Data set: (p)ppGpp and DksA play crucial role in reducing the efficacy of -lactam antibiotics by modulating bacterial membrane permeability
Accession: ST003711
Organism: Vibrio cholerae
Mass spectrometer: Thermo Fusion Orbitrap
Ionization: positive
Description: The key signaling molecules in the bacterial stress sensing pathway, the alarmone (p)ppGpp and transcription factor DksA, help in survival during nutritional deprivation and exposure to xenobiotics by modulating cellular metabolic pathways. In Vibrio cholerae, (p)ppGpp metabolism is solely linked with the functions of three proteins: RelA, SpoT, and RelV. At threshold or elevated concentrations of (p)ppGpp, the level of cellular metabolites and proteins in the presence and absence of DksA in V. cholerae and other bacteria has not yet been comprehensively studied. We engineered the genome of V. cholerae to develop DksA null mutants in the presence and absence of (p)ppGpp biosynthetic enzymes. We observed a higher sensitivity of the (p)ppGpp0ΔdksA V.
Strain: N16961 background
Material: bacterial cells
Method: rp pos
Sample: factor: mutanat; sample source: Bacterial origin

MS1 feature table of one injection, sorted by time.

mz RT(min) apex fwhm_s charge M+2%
535.3894 11.74 4.1e4 9 - -
534.8882 11.74 3.7e4 11 - -
678.5068 11.74 3.4e4 21 1 -
411.2251 11.74 2.9e4 9 - -
493.2508 11.74 2.7e4 7 - -
287.2369 11.74 2.3e4 11 - -
528.8612 11.74 1.9e4 7 - -
551.3652 11.74 1.9e4 7 - -
421.3289 11.74 1.3e4 12 - -
566.5506 11.74 9.3e3 12 - -
556.5298 11.77 5.0e4 14 1 -
628.4993 11.77 3.3e4 9 - -
589.4288 11.77 3.0e4 9 1 -
134.9587 11.77 2.5e4 67 - -
633.4551 11.77 2.3e4 9 - -
693.4704 11.77 2.0e4 28 - -
677.4810 11.77 1.9e4 9 - -
672.5259 11.77 1.8e4 9 - -
634.4085 11.77 1.7e4 12 - -
399.3470 11.77 1.5e4 14 - -
245.0507 11.77 1.5e4 51 - -
750.5370 11.77 1.3e4 32 - -
163.1118 11.77 1.2e4 62 - -
545.4024 11.80 4.4e4 9 1 -
413.3238 11.80 4.4e4 11 - -
452.3946 11.80 4.2e4 11 1 -
584.4732 11.80 4.1e4 11 1 -
385.7245 11.80 3.7e4 14 2 -
479.3943 11.80 2.8e4 11 - -
408.3683 11.80 2.8e4 7 - -
391.3418 11.80 2.7e4 9 - -
485.8428 11.80 2.5e4 12 2 -
369.2975 11.80 2.4e4 11 - -
715.4523 11.80 2.4e4 34 - -
435.3681 11.80 2.0e4 11 - -
130.9649 11.80 2.0e4 16 - -
745.4996 11.80 1.5e4 12 - -
567.4466 11.80 1.4e4 9 - -
674.4845 11.80 1.4e4 43 - -
370.7580 11.80 1.1e4 12 - -
101.0085 11.83 4.7e4 51 - -
757.4321 11.83 3.8e4 14 1 -
760.4862 11.83 3.8e4 16 - -
754.4790 11.83 2.1e4 16 - -
733.4322 11.83 2.0e4 14 - -
416.7454 11.83 1.4e4 11 - -
392.7620 11.83 1.4e4 11 - -
779.4379 11.83 1.4e4 14 - -
785.4635 11.83 1.4e4 12 - -
731.4165 11.83 1.3e4 12 - -
737.9840 11.83 1.0e4 9 - -
603.3149 11.83 9.7e3 7 - -
335.1652 11.83 9.5e3 16 - -
388.3421 11.83 9.0e3 9 - -
363.7228 11.86 4.3e4 16 - -
790.4459 11.86 3.1e4 14 1 28
759.4483 11.86 1.7e4 12 - -
817.4666 11.86 1.6e4 11 - -
415.1827 11.86 1.3e4 14 - -
419.7146 11.86 1.3e4 11 - -
784.4973 11.86 1.1e4 12 - -
233.0769 11.86 9.4e3 16 - -
401.1669 11.86 8.1e3 12 - -
120.9809 11.89 4.9e4 37 - -
162.9737 11.89 4.3e4 27 - -
125.9863 11.89 3.1e4 39 - -
177.0071 11.89 2.5e4 32 - -
150.0155 11.89 1.7e4 37 - -
103.0068 11.89 1.7e4 9 - -
379.7349 11.89 1.6e4 12 - -
151.0452 11.89 1.5e4 50 - -
105.0398 11.89 1.4e4 82 - -
158.0125 11.89 1.3e4 43 - -
135.9999 11.89 1.3e4 36 - -
812.4278 11.89 1.2e4 9 - -
330.3367 11.89 1.2e4 18 - -
357.1471 11.89 1.1e4 20 - -
194.9998 11.89 1.1e4 25 - -
349.1808 11.89 1.0e4 14 - -
219.0540 11.89 1.0e4 28 - -
217.0384 11.89 7.8e3 37 - -
214.1131 11.89 7.3e3 20 - -
152.9693 11.92 1.7e4 80 - -
136.0044 11.92 1.4e4 37 - -
71.9520 11.92 1.3e4 36 - -
478.3681 11.92 1.1e4 9 - -
73.0286 11.92 1.0e4 48 - -
429.1983 11.92 9.1e3 11 - -
197.0178 11.92 8.2e3 25 - -
168.9803 11.95 2.1e4 85 - -
310.2069 11.95 1.7e4 75 - -
180.9842 11.95 1.6e4 28 - -
143.9969 11.95 1.6e4 30 - -
454.2929 11.95 1.6e4 25 - -
437.1935 11.95 1.5e4 28 - -
398.2415 11.95 1.4e4 23 - -
443.2681 11.95 1.4e4 14 - -
256.1600 11.95 1.2e4 82 - -
371.1628 11.95 7.7e3 12 - -
117.9893 11.98 3.1e4 37 - -
